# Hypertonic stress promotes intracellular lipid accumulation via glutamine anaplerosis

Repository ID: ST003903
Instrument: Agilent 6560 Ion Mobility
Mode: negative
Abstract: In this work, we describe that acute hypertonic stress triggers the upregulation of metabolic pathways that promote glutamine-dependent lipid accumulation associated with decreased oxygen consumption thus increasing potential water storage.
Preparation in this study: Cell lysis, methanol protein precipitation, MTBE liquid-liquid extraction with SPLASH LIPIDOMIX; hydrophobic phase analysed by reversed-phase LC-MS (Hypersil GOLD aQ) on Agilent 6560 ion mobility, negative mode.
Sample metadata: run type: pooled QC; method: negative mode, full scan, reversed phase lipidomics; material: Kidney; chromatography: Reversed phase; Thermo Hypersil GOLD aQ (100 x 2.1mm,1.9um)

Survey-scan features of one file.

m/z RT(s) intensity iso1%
911.0568 1067 1.2e4 -
264.9960 1067 1.2e4 -
885.0548 1067 1.2e4 -
327.0001 1067 1.2e4 -
953.0599 1067 1.1e4 -
219.0038 1067 1.0e4 -
233.0028 1067 1.0e4 -
1119.0723 1067 9.1e3 -
1183.0813 1067 8.1e3 -
591.0298 1068 1.5e4 -
994.9363 1068 1.2e4 -
270.9982 1068 1.0e4 -
255.0049 1069 9.8e3 -
885.8995 1070 1.9e4 61
201.1127 1071 1.1e4 -
317.1601 1071 8.6e3 -
1413.9780 1075 2.3e4 90
1439.9956 1075 1.2e4 88
1478.0128 1075 1.1e4 93
790.5934 1076 7.8e3 -
215.0925 1078 9.5e3 -
267.0049 1078 8.1e3 -
243.1231 1079 7.8e3 -
257.1385 1080 1.0e4 -
240.9904 1080 7.7e3 -
703.7326 1081 1.5e4 53
282.9995 1081 1.1e4 -
273.0136 1081 1.0e4 -
272.9965 1081 9.7e3 -
373.1863 1081 9.5e3 -
431.2275 1081 8.9e3 -
299.1854 1081 7.9e3 -
271.1908 1082 1.2e4 -
415.2326 1082 8.9e3 -
257.1751 1082 8.6e3 -
313.2377 1083 9.8e3 -
387.2016 1083 8.8e3 -
111.0451 1083 8.5e3 -
595.4098 1084 8.7e3 -
357.1907 1084 8.3e3 -
721.0415 1085 1.4e4 -
254.9874 1085 1.4e4 -
655.0362 1085 1.4e4 -
781.0457 1085 1.4e4 -
1063.0673 1085 9.7e3 -
575.0286 1086 1.5e4 -
299.1493 1086 8.5e3 -
234.9997 1086 8.4e3 -
1139.0767 1086 8.3e3 -
605.0302 1087 1.4e4 -
666.5091 1087 8.8e3 -
238.9948 1087 8.0e3 -
242.9907 1088 1.7e4 -
317.0025 1088 1.4e4 -
937.0583 1088 1.2e4 -
311.0049 1088 1.1e4 -
369.0334 1088 1.0e4 -
1037.0671 1088 9.6e3 -
713.4940 1089 1.3e4 -
699.0391 1089 1.3e4 -
793.0465 1089 1.3e4 -
1194.9225 1089 1.1e4 -
267.0059 1089 1.1e4 -
1075.0672 1089 1.0e4 -
311.0017 1089 1.0e4 -
1087.0699 1089 9.9e3 -
1125.0746 1089 8.6e3 -
579.0279 1090 1.8e4 -
485.0179 1090 1.4e4 -
264.9911 1090 1.4e4 -
1244.9193 1090 1.2e4 -
267.0002 1090 1.1e4 -
270.9971 1090 9.8e3 -
265.0084 1090 9.7e3 -
1153.0768 1090 8.3e3 -
894.9433 1091 2.1e4 -
471.0168 1091 1.6e4 -
337.0055 1091 1.5e4 -
701.0381 1091 1.5e4 -
659.0344 1091 1.5e4 -
1094.9294 1091 1.3e4 -
901.0556 1091 1.2e4 -
903.0557 1091 1.2e4 -
1061.0660 1091 1.1e4 -
1457.0325 1091 1.0e4 -
665.0357 1092 1.5e4 -
929.0576 1092 1.2e4 -
979.0622 1092 1.2e4 -
1480.0313 1092 8.5e3 92
1179.0782 1092 8.3e3 -
1185.0813 1092 8.0e3 -
1449.9757 1093 2.0e4 86
565.0265 1093 1.6e4 -
517.0204 1093 1.5e4 -
589.0303 1093 1.4e4 -
714.0098 1093 1.2e4 -
272.9967 1093 1.2e4 -
1113.0742 1093 9.4e3 -
743.0417 1094 1.4e4 -
1044.9333 1094 1.4e4 -
